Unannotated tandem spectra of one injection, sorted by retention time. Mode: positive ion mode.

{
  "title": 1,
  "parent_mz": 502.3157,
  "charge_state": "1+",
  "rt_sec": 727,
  "m_z": [71.998, 74.096, 88.093, 89.053, 90.080, 119.057, 120.086, 121.044, 133.045, 233.151],
  "height": [8, 10, 100, 28, 96, 54, 11, 9, 5, 6]
}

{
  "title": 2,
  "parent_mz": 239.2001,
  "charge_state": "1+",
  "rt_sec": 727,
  "m_z": [56.930, 73.020, 89.015, 91.026, 95.043, 105.023, 109.097, 123.049, 133.173, 221.133],
  "height": [42, 44, 36, 66, 34, 37, 25, 38, 26, 100]
}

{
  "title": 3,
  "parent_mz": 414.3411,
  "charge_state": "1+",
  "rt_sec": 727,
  "m_z": [118.922, 129.156, 133.146, 135.114, 147.023, 151.048],
  "height": [100, 6, 41, 66, 3, 2]
}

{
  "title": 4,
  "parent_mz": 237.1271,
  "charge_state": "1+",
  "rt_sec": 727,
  "m_z": [56.945, 58.958, 95.091, 105.040, 121.082, 133.122, 137.058, 191.035, 219.082, 220.028],
  "height": [85, 61, 70, 52, 53, 50, 69, 48, 100, 62]
}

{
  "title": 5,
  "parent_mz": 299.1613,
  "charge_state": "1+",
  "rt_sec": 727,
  "m_z": [54.944, 56.956, 85.034, 95.025, 119.070, 133.055, 134.037, 134.994, 253.197, 281.072],
  "height": [19, 31, 21, 17, 19, 69, 46, 46, 19, 100]
}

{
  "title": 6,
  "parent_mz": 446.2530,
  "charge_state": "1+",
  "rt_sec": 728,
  "m_z": [69.032, 119.101, 129.022, 133.075, 134.085, 135.066, 148.959, 151.065, 279.139, 297.082],
  "height": [3, 7, 5, 100, 3, 5, 4, 6, 12, 30]
}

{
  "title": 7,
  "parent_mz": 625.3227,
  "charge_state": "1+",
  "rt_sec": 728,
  "m_z": [211.142, 221.078, 222.060, 225.033, 226.087, 239.077, 240.110, 295.086, 296.162, 299.123],
  "height": [38, 61, 31, 65, 39, 100, 55, 46, 38, 34]
}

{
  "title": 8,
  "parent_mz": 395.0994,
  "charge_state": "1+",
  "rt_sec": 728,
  "m_z": [82.965, 121.034, 123.091, 136.088, 164.986, 188.965, 196.978, 225.141, 231.026, 377.101],
  "height": [7, 8, 9, 8, 46, 13, 8, 16, 100, 18]
}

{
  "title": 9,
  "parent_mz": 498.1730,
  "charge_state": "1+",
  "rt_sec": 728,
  "m_z": [123.072, 184.984, 202.067, 285.181, 423.097, 424.283, 452.229, 453.240, 471.278, 481.129],
  "height": [22, 15, 12, 16, 16, 13, 12, 100, 12, 21]
}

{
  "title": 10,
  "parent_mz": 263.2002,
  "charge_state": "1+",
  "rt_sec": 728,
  "m_z": [54.972, 57.020, 68.972, 83.057, 84.959, 95.088, 113.041, 119.147, 133.128, 221.015],
  "height": [32, 40, 60, 54, 34, 38, 57, 37, 100, 49]
}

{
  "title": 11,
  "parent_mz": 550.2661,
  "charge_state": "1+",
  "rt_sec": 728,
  "m_z": [136.017, 149.044, 167.015, 221.102, 225.028, 239.018, 295.157, 298.941, 313.042, 368.987],
  "height": [12, 21, 16, 68, 50, 100, 34, 43, 9, 33]
}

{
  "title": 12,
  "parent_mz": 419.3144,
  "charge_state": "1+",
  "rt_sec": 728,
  "m_z": [71.056, 118.995, 123.072, 124.945, 171.143, 172.136, 201.993, 287.187, 361.071, 403.290],
  "height": [26, 28, 31, 26, 85, 100, 33, 87, 24, 38]
}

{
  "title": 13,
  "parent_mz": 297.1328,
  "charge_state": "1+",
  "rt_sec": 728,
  "m_z": [57.006, 68.984, 69.961, 83.077, 132.996, 134.034, 226.906, 227.980, 280.086, 283.914],
  "height": [3, 4, 3, 3, 67, 100, 3, 4, 3, 3]
}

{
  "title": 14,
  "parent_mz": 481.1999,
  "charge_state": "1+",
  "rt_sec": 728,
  "m_z": [212.967, 329.005, 347.037, 347.391, 357.020, 421.069, 463.241],
  "height": [3, 8, 15, 4, 2, 3, 100]
}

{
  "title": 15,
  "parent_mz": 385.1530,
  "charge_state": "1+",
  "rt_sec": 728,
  "m_z": [90.988, 119.093, 120.085, 223.160, 225.023, 226.007, 226.995, 239.034, 241.079, 331.132],
  "height": [29, 51, 53, 42, 52, 28, 100, 30, 38, 57]
}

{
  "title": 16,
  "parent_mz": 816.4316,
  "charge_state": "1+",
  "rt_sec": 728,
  "m_z": [134.934, 161.062, 250.957, 280.109, 385.212, 415.322, 437.204, 645.317, 658.223, 754.344],
  "height": [39, 29, 31, 33, 32, 56, 100, 28, 37, 32]
}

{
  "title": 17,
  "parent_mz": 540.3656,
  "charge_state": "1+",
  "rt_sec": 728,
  "m_z": [104.115, 126.046, 184.047, 202.215, 301.153, 326.364, 416.209, 438.121, 438.456, 522.275],
  "height": [65, 8, 100, 6, 12, 6, 8, 6, 6, 24]
}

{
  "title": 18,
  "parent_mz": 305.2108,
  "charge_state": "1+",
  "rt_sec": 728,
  "m_z": [81.016, 83.083, 85.059, 95.019, 109.054, 111.125, 123.142, 161.067, 163.990, 287.236],
  "height": [16, 15, 17, 22, 22, 30, 18, 16, 100, 28]
}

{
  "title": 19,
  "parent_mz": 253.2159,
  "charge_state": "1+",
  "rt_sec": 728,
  "m_z": [57.071, 81.024, 94.993, 97.100, 98.964, 109.076, 141.040, 179.106, 197.055, 235.199],
  "height": [94, 57, 87, 46, 86, 49, 76, 51, 98, 100]
}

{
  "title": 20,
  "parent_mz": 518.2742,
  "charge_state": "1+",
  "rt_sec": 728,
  "m_z": [85.004, 86.027, 103.081, 103.955, 119.116, 120.128, 135.046, 239.046, 472.107, 518.278],
  "height": [20, 36, 73, 66, 100, 28, 21, 15, 17, 29]
}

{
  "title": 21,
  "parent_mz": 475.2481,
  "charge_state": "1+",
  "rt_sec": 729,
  "m_z": [59.956, 61.073, 119.132, 120.160, 123.039, 133.137, 135.083, 136.003, 416.245, 440.168],
  "height": [41, 5, 100, 24, 4, 5, 12, 4, 6, 3]
}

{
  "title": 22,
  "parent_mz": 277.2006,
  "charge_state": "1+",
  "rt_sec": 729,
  "m_z": [56.980, 80.921, 133.129, 156.927, 159.041, 164.971, 171.219, 221.085, 235.168, 259.055],
  "height": [52, 27, 100, 19, 17, 34, 43, 65, 80, 16]
}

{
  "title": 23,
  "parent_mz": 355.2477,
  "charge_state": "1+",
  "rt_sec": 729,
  "m_z": [56.943, 72.946, 91.031, 123.016, 191.082, 249.195, 267.112, 269.068, 284.982, 337.107],
  "height": [8, 73, 70, 6, 5, 6, 5, 17, 100, 9]
}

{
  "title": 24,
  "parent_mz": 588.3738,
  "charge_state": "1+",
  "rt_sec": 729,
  "m_z": [109.050, 123.153, 173.034, 174.071, 227.158, 381.161, 383.096, 399.208, 553.221, 553.525],
  "height": [12, 14, 41, 100, 46, 20, 33, 36, 19, 24]
}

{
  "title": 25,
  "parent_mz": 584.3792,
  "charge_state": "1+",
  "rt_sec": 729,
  "m_z": [102.082, 119.068, 123.087, 171.063, 184.057, 202.025, 216.186, 284.240, 371.203, 437.078],
  "height": [34, 33, 34, 31, 71, 80, 51, 100, 30, 35]
}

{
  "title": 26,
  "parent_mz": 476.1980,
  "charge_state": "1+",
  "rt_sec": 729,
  "m_z": [102.009, 123.086, 148.962, 202.133, 284.174, 285.209, 301.108, 334.682, 372.245, 461.189],
  "height": [42, 62, 24, 100, 28, 25, 21, 28, 28, 23]
}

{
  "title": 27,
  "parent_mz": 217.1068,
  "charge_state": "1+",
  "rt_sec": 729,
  "m_z": [77.012, 95.068, 105.036, 140.988],
  "height": [19, 100, 16, 34]
}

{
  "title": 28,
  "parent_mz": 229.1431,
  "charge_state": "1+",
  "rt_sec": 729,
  "m_z": [56.947, 95.058, 120.989, 123.132, 146.941, 161.005, 175.084, 185.047, 189.066, 213.181],
  "height": [46, 28, 48, 31, 41, 26, 52, 100, 72, 31]
}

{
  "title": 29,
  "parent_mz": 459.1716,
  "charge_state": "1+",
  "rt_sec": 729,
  "m_z": [119.056, 120.127, 134.994, 136.044, 149.051, 224.942, 226.961, 239.116, 301.113, 416.236],
  "height": [100, 59, 21, 14, 6, 6, 5, 5, 6, 13]
}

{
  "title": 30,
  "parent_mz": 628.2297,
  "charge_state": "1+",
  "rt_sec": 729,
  "m_z": [223.100, 224.977, 227.139, 239.182, 240.009, 241.017, 299.107, 354.935, 555.104, 611.288],
  "height": [43, 31, 65, 36, 36, 41, 33, 38, 75, 100]
}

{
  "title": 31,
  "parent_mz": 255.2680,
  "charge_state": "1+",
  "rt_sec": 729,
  "m_z": [56.944, 68.961, 80.960, 83.042, 97.083, 98.967, 121.058, 195.084, 199.042, 237.108],
  "height": [100, 49, 30, 38, 35, 33, 32, 63, 85, 45]
}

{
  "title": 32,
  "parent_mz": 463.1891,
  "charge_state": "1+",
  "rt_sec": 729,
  "m_z": [73.048, 90.991, 149.032, 167.045, 329.118, 341.766, 342.159, 359.063, 359.980, 430.056],
  "height": [12, 13, 11, 11, 21, 12, 12, 39, 100, 38]
}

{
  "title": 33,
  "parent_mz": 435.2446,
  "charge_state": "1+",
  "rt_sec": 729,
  "m_z": [68.969, 119.081, 120.068, 121.089, 135.103, 136.031, 137.039, 201.992, 284.141, 418.260],
  "height": [5, 100, 89, 28, 32, 29, 15, 4, 4, 8]
}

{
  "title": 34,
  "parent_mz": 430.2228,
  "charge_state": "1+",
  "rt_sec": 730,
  "m_z": [73.087, 90.987, 99.004, 119.042, 132.994, 134.048, 135.040, 216.130, 279.127, 360.008],
  "height": [16, 11, 11, 100, 67, 35, 19, 80, 17, 39]
}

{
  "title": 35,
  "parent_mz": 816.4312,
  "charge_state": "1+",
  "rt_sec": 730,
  "m_z": [119.001, 120.127, 123.134, 385.252, 403.430, 436.926, 538.298, 707.160, 754.405, 789.043],
  "height": [100, 26, 25, 25, 30, 59, 28, 33, 26, 34]
}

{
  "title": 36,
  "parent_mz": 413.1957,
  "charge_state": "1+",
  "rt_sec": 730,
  "m_z": [68.997, 70.983, 111.066, 119.121, 129.046, 133.098, 135.120, 202.109, 278.907, 279.249],
  "height": [6, 6, 8, 92, 8, 100, 14, 5, 5, 5]
}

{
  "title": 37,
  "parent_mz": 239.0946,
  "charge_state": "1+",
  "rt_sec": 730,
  "m_z": [56.950, 73.016, 91.022, 96.960, 109.078, 110.989, 130.175, 134.050, 165.994, 222.019],
  "height": [51, 44, 27, 48, 31, 68, 95, 30, 47, 100]
}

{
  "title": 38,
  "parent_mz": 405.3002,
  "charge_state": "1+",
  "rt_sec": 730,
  "m_z": [56.989, 71.031, 123.092, 148.878, 223.878, 226.034, 227.098, 241.093, 363.024, 387.147],
  "height": [74, 80, 84, 100, 45, 56, 68, 68, 54, 54]
}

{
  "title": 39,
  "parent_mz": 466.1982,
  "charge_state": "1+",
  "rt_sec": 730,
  "m_z": [119.058, 123.137, 133.125, 135.098, 152.951, 169.000, 362.926, 392.946, 393.274, 449.180],
  "height": [100, 22, 16, 29, 24, 18, 18, 95, 39, 20]
}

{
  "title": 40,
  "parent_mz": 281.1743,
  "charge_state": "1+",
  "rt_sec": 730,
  "m_z": [56.990, 60.982, 69.043, 83.088, 85.033, 91.072, 107.091, 111.104, 119.111, 135.073],
  "height": [19, 15, 42, 15, 17, 10, 63, 11, 10, 100]
}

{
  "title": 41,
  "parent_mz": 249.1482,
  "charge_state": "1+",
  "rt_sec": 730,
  "m_z": [56.992, 58.933, 109.103, 118.062, 123.119, 149.053, 161.025, 189.035, 193.046, 231.103],
  "height": [61, 31, 27, 49, 29, 35, 91, 36, 100, 42]
}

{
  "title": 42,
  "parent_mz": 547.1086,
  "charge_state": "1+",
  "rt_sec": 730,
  "m_z": [116.031, 119.061, 120.054, 123.061, 132.017, 133.058, 134.116, 135.048, 437.293, 530.102],
  "height": [7, 11, 4, 3, 4, 100, 44, 6, 6, 4]
}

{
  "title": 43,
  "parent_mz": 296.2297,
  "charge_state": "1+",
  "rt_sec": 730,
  "m_z": [56.998, 73.015, 87.043, 96.967, 133.025, 134.064, 225.020, 226.007, 226.939, 227.971],
  "height": [13, 19, 8, 8, 57, 72, 45, 100, 8, 13]
}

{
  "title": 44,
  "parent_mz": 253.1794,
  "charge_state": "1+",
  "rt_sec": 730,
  "m_z": [56.959, 68.994, 82.986, 84.972, 97.120, 109.024, 123.068, 195.130, 199.136, 237.172],
  "height": [96, 65, 63, 40, 55, 52, 49, 86, 100, 60]
}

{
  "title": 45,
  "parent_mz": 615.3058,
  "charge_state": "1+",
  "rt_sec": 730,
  "m_z": [119.133, 133.161, 135.052, 200.118, 201.212, 216.188, 437.152, 501.177, 541.307, 569.071],
  "height": [100, 6, 19, 7, 21, 8, 6, 7, 6, 11]
}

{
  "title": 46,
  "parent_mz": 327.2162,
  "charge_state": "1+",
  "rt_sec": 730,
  "m_z": [95.133, 99.013, 105.017, 153.016, 174.997, 214.989, 227.984, 233.006, 251.183, 309.137],
  "height": [13, 100, 7, 17, 19, 10, 7, 27, 12, 8]
}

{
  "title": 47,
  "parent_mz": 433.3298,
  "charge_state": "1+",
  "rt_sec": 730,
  "m_z": [69.017, 119.119, 120.069, 121.049, 129.051, 135.077, 136.047, 137.053, 283.139, 417.244],
  "height": [5, 100, 64, 16, 4, 32, 22, 8, 4, 5]
}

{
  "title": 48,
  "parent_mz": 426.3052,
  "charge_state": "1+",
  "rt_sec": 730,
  "m_z": [101.021, 102.134, 123.139, 184.056, 210.186, 228.924, 271.084, 349.021, 355.007, 373.375],
  "height": [93, 27, 40, 28, 48, 100, 58, 32, 28, 27]
}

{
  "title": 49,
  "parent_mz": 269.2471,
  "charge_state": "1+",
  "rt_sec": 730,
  "m_z": [54.931, 57.032, 71.093, 83.115, 95.118, 99.100, 100.033, 108.995, 158.127, 228.171],
  "height": [32, 67, 45, 21, 21, 100, 48, 29, 48, 23]
}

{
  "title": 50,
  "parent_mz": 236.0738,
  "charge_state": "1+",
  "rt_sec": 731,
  "m_z": [57.034, 57.931, 76.966, 95.021, 104.996, 140.972, 179.132, 180.174, 218.981, 221.175],
  "height": [31, 9, 16, 47, 8, 52, 7, 21, 100, 9]
}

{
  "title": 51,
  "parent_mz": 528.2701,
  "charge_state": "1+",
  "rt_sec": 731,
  "m_z": [89.023, 114.028, 119.094, 133.144, 135.041, 177.006, 528.278],
  "height": [2, 100, 24, 3, 7, 2, 11]
}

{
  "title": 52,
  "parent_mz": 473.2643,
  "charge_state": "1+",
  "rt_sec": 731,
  "m_z": [58.954, 88.092, 119.127, 123.129, 133.042, 142.992, 202.108, 227.175, 435.456, 436.972],
  "height": [100, 7, 55, 3, 13, 4, 5, 4, 4, 4]
}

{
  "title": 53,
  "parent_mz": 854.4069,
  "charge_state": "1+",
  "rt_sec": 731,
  "m_z": [102.089, 119.048, 132.998, 305.043, 437.177, 438.262, 439.061, 439.462, 440.118, 440.663],
  "height": [2, 17, 6, 3, 49, 100, 55, 28, 44, 2]
}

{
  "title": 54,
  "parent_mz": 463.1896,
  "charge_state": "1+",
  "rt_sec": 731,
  "m_z": [72.965, 90.994, 119.126, 120.059, 148.972, 167.039, 341.008, 358.939, 429.119, 445.092],
  "height": [13, 8, 11, 6, 10, 8, 19, 100, 27, 5]
}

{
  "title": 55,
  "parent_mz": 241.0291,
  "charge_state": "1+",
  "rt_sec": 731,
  "m_z": [54.895, 56.951, 69.078, 80.993, 83.101, 95.103, 105.038, 106.956, 109.095, 223.050],
  "height": [60, 100, 65, 60, 67, 52, 49, 45, 66, 51]
}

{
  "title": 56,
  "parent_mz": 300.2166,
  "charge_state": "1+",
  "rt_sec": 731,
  "m_z": [56.937, 70.971, 81.043, 86.101, 95.010, 102.109, 123.122, 201.973, 216.152, 282.139],
  "height": [32, 15, 20, 100, 19, 26, 62, 28, 32, 56]
}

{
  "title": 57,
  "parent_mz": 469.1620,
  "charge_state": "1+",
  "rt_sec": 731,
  "m_z": [123.070, 133.075, 202.250, 312.855, 319.125, 326.143, 397.817, 423.353, 451.077, 452.113],
  "height": [43, 81, 31, 16, 100, 17, 20, 19, 27, 17]
}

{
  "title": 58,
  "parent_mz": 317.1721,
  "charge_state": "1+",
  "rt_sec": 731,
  "m_z": [69.010, 95.134, 102.134, 146.869, 216.224, 217.226, 261.236, 271.281, 299.114, 317.173],
  "height": [9, 10, 11, 8, 13, 18, 9, 10, 13, 100]
}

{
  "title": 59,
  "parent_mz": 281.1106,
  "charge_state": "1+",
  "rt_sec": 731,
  "m_z": [57.001, 60.991, 69.041, 83.091, 85.092, 91.068, 110.974, 119.067, 129.092, 135.067],
  "height": [20, 15, 39, 15, 16, 9, 10, 8, 7, 100]
}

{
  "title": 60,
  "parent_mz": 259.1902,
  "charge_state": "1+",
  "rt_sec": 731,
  "m_z": [101.104, 111.038, 129.024, 133.019, 175.119, 199.089, 213.154, 215.057, 240.931, 241.273],
  "height": [50, 100, 60, 88, 66, 61, 69, 55, 51, 63]
}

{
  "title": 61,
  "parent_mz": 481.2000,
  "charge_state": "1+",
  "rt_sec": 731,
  "m_z": [115.102, 133.129, 151.111, 210.107, 330.173, 348.205, 424.164, 429.294, 463.961, 464.309],
  "height": [10, 17, 12, 10, 12, 10, 13, 10, 62, 100]
}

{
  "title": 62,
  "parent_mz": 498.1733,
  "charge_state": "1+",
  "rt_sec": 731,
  "m_z": [83.034, 119.059, 122.989, 183.925, 268.147, 437.241, 461.159, 469.066, 478.709, 479.069],
  "height": [100, 28, 17, 18, 15, 81, 21, 16, 16, 36]
}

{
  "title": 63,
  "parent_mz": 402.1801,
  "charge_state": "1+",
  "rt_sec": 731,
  "m_z": [61.009, 105.137, 123.028, 132.938, 175.033, 231.044, 289.023, 323.011, 345.059, 383.140],
  "height": [26, 42, 21, 23, 15, 24, 26, 12, 100, 21]
}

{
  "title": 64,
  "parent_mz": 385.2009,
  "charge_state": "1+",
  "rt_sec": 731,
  "m_z": [119.024, 120.140, 174.966, 224.979, 227.008, 239.049, 240.991, 275.049, 301.017, 331.137],
  "height": [19, 14, 21, 19, 42, 14, 13, 13, 10, 100]
}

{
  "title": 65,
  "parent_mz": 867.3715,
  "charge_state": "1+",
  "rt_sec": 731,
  "m_z": [118.957, 437.284, 438.233, 439.292, 453.115, 453.556, 454.222, 454.661, 455.228, 491.352],
  "height": [8, 38, 49, 40, 34, 8, 41, 8, 100, 7]
}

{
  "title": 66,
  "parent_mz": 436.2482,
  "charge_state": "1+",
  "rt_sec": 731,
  "m_z": [113.027, 119.023, 120.096, 121.145, 123.152, 135.108, 136.031, 137.126, 138.050, 401.189],
  "height": [12, 100, 89, 38, 12, 22, 26, 12, 13, 19]
}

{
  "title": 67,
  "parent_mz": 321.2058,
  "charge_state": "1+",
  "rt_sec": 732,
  "m_z": [81.104, 95.065, 98.913, 109.047, 120.911, 123.142, 149.051, 165.095, 275.206, 303.132],
  "height": [23, 23, 100, 24, 25, 34, 30, 25, 24, 35]
}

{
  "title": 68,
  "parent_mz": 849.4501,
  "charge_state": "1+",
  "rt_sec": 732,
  "m_z": [119.080, 120.124, 121.072, 129.008, 135.065, 136.068, 416.092, 417.158, 418.056, 437.070],
  "height": [100, 48, 14, 8, 28, 13, 11, 7, 7, 6]
}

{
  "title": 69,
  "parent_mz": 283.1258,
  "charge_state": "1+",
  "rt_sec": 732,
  "m_z": [54.935, 56.997, 69.045, 88.059, 119.115, 135.082, 142.042],
  "height": [11, 3, 2, 41, 7, 2, 100]
}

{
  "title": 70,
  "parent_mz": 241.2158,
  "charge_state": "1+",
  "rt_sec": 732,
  "m_z": [54.971, 56.935, 69.014, 70.993, 83.068, 97.136, 105.025, 120.971, 135.021, 223.187],
  "height": [43, 100, 47, 40, 67, 54, 37, 69, 35, 45]
}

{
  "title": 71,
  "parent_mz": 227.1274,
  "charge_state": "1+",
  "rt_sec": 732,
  "m_z": [54.908, 55.995, 57.023, 66.965, 81.110, 82.999, 84.023, 88.025, 109.099, 210.108],
  "height": [100, 49, 26, 25, 41, 50, 43, 35, 47, 22]
}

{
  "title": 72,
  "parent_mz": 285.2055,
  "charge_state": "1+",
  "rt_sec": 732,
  "m_z": [56.943, 67.009, 84.073, 85.009, 95.064, 99.024, 113.069, 142.040, 143.097, 159.897],
  "height": [63, 100, 43, 84, 59, 73, 42, 50, 47, 52]
}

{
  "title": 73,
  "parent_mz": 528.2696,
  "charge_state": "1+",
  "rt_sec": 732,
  "m_z": [84.034, 114.021, 115.053, 119.071, 120.100, 123.098, 133.050, 134.990, 184.152, 511.138],
  "height": [4, 100, 34, 25, 9, 7, 9, 7, 5, 7]
}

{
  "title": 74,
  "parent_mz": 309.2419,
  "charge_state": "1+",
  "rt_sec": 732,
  "m_z": [56.957, 59.001, 69.012, 83.094, 111.042, 123.087, 133.123, 135.111, 145.114, 291.194],
  "height": [29, 100, 9, 9, 13, 44, 13, 15, 12, 13]
}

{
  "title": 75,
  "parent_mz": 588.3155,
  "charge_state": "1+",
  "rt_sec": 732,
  "m_z": [88.918, 100.047, 119.073, 173.030, 174.045, 226.966, 381.228, 383.236, 399.307, 553.440],
  "height": [13, 14, 15, 38, 100, 18, 13, 19, 46, 21]
}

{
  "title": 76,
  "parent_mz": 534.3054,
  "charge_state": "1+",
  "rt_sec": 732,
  "m_z": [59.924, 118.044, 119.100, 167.027, 220.999, 222.016, 224.938, 239.113, 240.012, 299.003],
  "height": [30, 18, 100, 22, 27, 33, 16, 37, 26, 20]
}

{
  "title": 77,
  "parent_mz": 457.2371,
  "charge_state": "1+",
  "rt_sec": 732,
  "m_z": [102.058, 119.064, 123.142, 133.054, 135.028, 457.242],
  "height": [3, 100, 3, 10, 2, 19]
}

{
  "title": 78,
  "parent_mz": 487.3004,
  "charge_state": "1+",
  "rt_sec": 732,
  "m_z": [72.075, 100.038, 101.997, 118.956, 123.109, 133.035, 142.137, 156.111, 174.177, 203.004],
  "height": [20, 29, 25, 100, 60, 23, 43, 21, 27, 39]
}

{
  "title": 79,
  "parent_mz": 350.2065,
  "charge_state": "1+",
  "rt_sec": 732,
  "m_z": [99.020, 123.033, 133.013, 134.994, 143.013, 171.077, 184.070, 201.964, 216.147, 350.208],
  "height": [11, 17, 22, 13, 21, 58, 17, 17, 12, 100]
}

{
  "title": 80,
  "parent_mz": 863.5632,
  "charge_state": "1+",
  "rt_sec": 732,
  "m_z": [179.048, 344.233, 437.197, 438.090, 438.997, 439.393, 451.082, 451.534, 529.147, 776.905],
  "height": [10, 13, 100, 36, 22, 8, 12, 11, 5, 4]
}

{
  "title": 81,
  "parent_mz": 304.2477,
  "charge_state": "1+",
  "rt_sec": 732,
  "m_z": [69.059, 70.999, 81.116, 85.009, 91.024, 99.096, 111.076, 113.099, 199.056, 287.064],
  "height": [43, 5, 7, 5, 12, 7, 100, 16, 7, 8]
}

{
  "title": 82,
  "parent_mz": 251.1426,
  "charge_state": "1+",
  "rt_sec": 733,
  "m_z": [56.962, 68.977, 80.986, 95.090, 99.009, 109.065, 141.136, 179.080, 197.112, 235.087],
  "height": [71, 42, 40, 54, 59, 46, 66, 39, 100, 94]
}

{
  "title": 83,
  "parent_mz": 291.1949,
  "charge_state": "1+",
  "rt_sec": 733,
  "m_z": [57.006, 81.022, 85.043, 94.965, 105.006, 121.081, 123.096, 197.072, 255.180, 273.186],
  "height": [17, 13, 13, 19, 13, 100, 16, 34, 15, 23]
}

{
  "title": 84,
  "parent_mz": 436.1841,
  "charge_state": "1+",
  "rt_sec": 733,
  "m_z": [99.111, 113.090, 119.140, 120.049, 121.121, 123.030, 134.977, 136.042, 141.044, 184.048],
  "height": [21, 17, 100, 95, 33, 11, 37, 21, 16, 9]
}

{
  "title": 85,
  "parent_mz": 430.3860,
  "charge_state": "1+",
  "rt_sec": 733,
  "m_z": [119.080, 123.141, 133.085, 134.065, 135.029, 159.140, 216.111, 279.080, 359.123, 360.078],
  "height": [100, 17, 62, 16, 22, 9, 70, 13, 12, 18]
}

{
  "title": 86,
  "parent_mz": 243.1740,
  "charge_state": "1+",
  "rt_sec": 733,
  "m_z": [43.950, 57.026, 81.017, 94.995, 99.004, 132.991, 143.063, 145.183, 169.186, 202.143],
  "height": [38, 89, 74, 42, 45, 47, 58, 41, 39, 100]
}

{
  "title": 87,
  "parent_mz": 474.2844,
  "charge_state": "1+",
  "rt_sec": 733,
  "m_z": [58.905, 60.075, 119.090, 129.031, 133.038, 135.058, 189.114, 281.119, 415.180, 439.370],
  "height": [4, 66, 100, 3, 8, 16, 2, 3, 6, 2]
}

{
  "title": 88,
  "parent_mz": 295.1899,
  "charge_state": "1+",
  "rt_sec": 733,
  "m_z": [56.972, 73.071, 85.072, 91.028, 97.026, 107.062, 133.155, 151.047, 225.060, 226.915],
  "height": [8, 14, 5, 14, 9, 4, 100, 5, 59, 9]
}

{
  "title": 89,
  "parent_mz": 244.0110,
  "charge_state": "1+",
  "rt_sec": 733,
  "m_z": [54.957, 56.930, 73.039, 83.055, 84.944, 102.059, 112.031, 160.016, 216.017, 226.150],
  "height": [84, 9, 29, 100, 10, 9, 9, 27, 15, 17]
}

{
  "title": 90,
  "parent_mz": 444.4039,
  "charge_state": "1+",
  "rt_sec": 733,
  "m_z": [71.031, 72.926, 91.027, 149.005, 167.034, 185.087, 203.083, 204.084, 341.027, 358.974],
  "height": [13, 28, 26, 26, 16, 26, 81, 52, 20, 100]
}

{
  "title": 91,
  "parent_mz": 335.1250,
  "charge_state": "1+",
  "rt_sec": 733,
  "m_z": [85.035, 121.016, 122.956, 133.072, 148.989, 202.163, 241.092, 294.093, 316.947, 317.296],
  "height": [33, 57, 38, 25, 62, 27, 38, 100, 22, 37]
}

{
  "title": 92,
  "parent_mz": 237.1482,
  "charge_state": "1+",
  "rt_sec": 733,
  "m_z": [57.026, 58.970, 95.075, 105.061, 107.110, 121.100, 181.079, 191.117, 195.173, 209.045],
  "height": [89, 68, 79, 64, 63, 100, 65, 65, 59, 65]
}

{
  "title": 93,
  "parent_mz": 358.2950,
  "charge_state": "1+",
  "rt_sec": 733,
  "m_z": [54.909, 56.912, 85.027, 99.065, 135.011, 161.028, 191.078, 225.059, 269.133, 281.201],
  "height": [7, 3, 7, 100, 8, 13, 76, 5, 14, 2]
}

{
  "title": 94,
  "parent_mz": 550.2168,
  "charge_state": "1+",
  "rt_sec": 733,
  "m_z": [221.024, 222.110, 222.995, 225.051, 226.910, 239.000, 240.148, 241.106, 242.062, 301.082],
  "height": [77, 80, 68, 77, 46, 100, 73, 75, 49, 45]
}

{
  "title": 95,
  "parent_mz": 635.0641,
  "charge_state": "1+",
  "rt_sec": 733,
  "m_z": [61.972, 80.978, 175.164, 194.979, 218.028, 285.265, 341.048, 453.166, 477.336, 617.356],
  "height": [33, 19, 21, 17, 17, 19, 20, 48, 17, 100]
}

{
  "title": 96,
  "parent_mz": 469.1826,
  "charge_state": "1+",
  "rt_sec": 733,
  "m_z": [83.000, 123.107, 133.068, 202.107, 284.873, 312.773, 319.206, 321.164, 409.079, 454.318],
  "height": [30, 100, 66, 57, 26, 33, 87, 29, 38, 26]
}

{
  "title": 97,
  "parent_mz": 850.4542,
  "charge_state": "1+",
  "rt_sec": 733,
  "m_z": [119.107, 120.114, 282.037, 416.023, 417.293, 417.978, 434.992, 435.306, 437.178, 832.143],
  "height": [100, 65, 24, 36, 40, 24, 39, 54, 23, 23]
}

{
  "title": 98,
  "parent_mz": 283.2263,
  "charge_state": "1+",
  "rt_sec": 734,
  "m_z": [54.893, 56.960, 69.013, 85.056, 88.038, 107.102, 119.091, 135.139, 136.136, 142.079],
  "height": [10, 2, 4, 2, 39, 3, 12, 3, 2, 100]
}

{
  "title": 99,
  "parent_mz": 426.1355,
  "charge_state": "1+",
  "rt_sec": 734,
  "m_z": [58.945, 101.032, 123.043, 210.070, 228.949, 229.291, 271.066, 288.926, 349.130, 355.178],
  "height": [13, 26, 14, 11, 97, 50, 100, 11, 44, 29]
}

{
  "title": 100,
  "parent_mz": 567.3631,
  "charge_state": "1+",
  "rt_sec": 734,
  "m_z": [119.159, 123.086, 184.149, 201.999, 425.813, 467.277, 485.181, 519.289, 526.319, 549.200],
  "height": [51, 64, 33, 41, 31, 38, 89, 29, 100, 35]
}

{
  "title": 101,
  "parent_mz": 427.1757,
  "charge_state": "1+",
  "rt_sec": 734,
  "m_z": [56.986, 71.075, 81.042, 97.078, 121.076, 133.115, 139.091, 157.100, 185.112, 203.174],
  "height": [9, 15, 3, 3, 13, 5, 29, 3, 25, 100]
}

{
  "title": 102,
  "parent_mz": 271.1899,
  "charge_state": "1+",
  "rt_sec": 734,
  "m_z": [57.038, 68.917, 80.996, 83.035, 95.008, 109.022, 123.093, 142.093, 229.123, 253.015],
  "height": [93, 81, 80, 54, 100, 84, 54, 55, 64, 59]
}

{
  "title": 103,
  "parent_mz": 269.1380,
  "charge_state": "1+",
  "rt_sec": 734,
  "m_z": [54.894, 56.971, 70.967, 83.087, 91.007, 95.023, 99.095, 100.116, 109.020, 119.050],
  "height": [35, 81, 35, 38, 34, 33, 100, 48, 39, 66]
}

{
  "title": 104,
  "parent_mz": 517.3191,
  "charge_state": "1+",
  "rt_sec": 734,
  "m_z": [85.091, 86.085, 119.060, 120.042, 135.097, 202.097, 225.018, 285.021, 416.143, 471.176],
  "height": [30, 10, 100, 41, 11, 14, 10, 8, 19, 12]
}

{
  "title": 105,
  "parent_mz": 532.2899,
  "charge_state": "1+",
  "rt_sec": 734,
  "m_z": [118.048, 119.150, 120.045, 149.083, 166.925, 220.982, 225.075, 238.923, 295.135, 298.997],
  "height": [39, 100, 31, 12, 23, 53, 47, 73, 17, 37]
}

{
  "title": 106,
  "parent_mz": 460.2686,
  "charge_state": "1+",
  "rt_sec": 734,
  "m_z": [119.067, 120.082, 129.022, 135.056, 136.018, 149.027, 227.009, 239.050, 300.992, 416.219],
  "height": [100, 53, 4, 23, 13, 5, 7, 4, 4, 5]
}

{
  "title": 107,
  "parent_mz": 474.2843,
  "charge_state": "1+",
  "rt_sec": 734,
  "m_z": [60.045, 61.036, 119.034, 119.935, 133.080, 135.068, 136.105, 171.922, 281.055, 416.139],
  "height": [50, 7, 100, 26, 9, 15, 9, 3, 2, 5]
}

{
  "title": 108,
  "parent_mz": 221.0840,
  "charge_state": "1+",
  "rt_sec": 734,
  "m_z": [57.011, 72.976, 75.014, 91.037, 93.069, 123.068, 148.999, 177.055, 208.113, 208.971],
  "height": [5, 15, 6, 13, 11, 5, 100, 9, 5, 7]
}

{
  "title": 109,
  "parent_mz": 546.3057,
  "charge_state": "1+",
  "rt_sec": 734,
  "m_z": [90.028, 114.108, 119.022, 123.077, 129.129, 132.074, 135.099, 281.097, 415.413, 528.276],
  "height": [20, 10, 100, 4, 5, 65, 13, 5, 4, 4]
}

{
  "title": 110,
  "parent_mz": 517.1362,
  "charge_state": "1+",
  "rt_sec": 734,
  "m_z": [102.059, 103.114, 119.038, 120.028, 135.036, 221.027, 225.034, 239.113, 416.260, 471.098],
  "height": [100, 29, 25, 10, 5, 5, 5, 5, 4, 6]
}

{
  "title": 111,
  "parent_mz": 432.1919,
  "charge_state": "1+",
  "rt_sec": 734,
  "m_z": [83.908, 135.174, 147.046, 281.188, 415.255],
  "height": [2, 100, 15, 16, 8]
}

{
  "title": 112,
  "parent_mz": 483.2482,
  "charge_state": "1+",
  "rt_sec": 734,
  "m_z": [69.053, 102.005, 119.060, 184.035, 202.082, 215.946, 245.034, 284.867, 334.777, 465.222],
  "height": [100, 10, 31, 12, 17, 10, 8, 13, 17, 16]
}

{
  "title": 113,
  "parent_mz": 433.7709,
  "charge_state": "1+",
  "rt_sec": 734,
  "m_z": [80.965, 98.992, 102.089, 119.097, 120.053, 135.003, 202.126, 210.914, 234.088, 284.143],
  "height": [7, 100, 24, 25, 15, 8, 49, 25, 10, 12]
}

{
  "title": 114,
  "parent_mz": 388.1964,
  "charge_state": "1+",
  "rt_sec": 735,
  "m_z": [56.935, 101.106, 111.007, 123.090, 128.958, 147.083, 174.964, 202.095, 331.108, 332.169],
  "height": [15, 17, 36, 15, 63, 26, 28, 17, 30, 100]
}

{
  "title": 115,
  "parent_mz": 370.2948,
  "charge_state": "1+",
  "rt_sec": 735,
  "m_z": [85.040, 149.065, 150.085, 167.004, 168.025, 282.078, 299.076, 300.092, 311.254, 328.160],
  "height": [61, 82, 54, 69, 42, 17, 38, 100, 12, 21]
}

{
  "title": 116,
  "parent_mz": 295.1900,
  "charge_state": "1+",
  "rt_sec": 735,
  "m_z": [72.977, 86.969, 91.085, 92.016, 97.095, 132.972, 134.007, 225.108, 226.060, 227.972],
  "height": [17, 11, 23, 11, 9, 59, 63, 41, 100, 11]
}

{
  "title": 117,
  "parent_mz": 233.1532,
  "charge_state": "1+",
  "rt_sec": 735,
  "m_z": [57.001, 59.047, 95.025, 121.050, 135.088, 149.016, 159.045, 173.013, 177.094, 215.095],
  "height": [100, 39, 44, 46, 50, 37, 53, 44, 48, 50]
}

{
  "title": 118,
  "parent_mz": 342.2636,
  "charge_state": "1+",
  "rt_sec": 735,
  "m_z": [56.981, 72.995, 85.040, 91.100, 97.043, 99.033, 99.982, 123.084, 133.092, 216.952],
  "height": [44, 56, 100, 66, 25, 74, 33, 25, 21, 34]
}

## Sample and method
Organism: Homo sapiens
Acquired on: Orbitrap Eclipse
Method: MS/MS in quadrupole linear ion trap
Material: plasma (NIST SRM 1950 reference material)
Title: Maximizing MS/MS Acquisition for Lipidomics Using Capillary Separation and Orbitrap Tribrid Mass Spectrometer
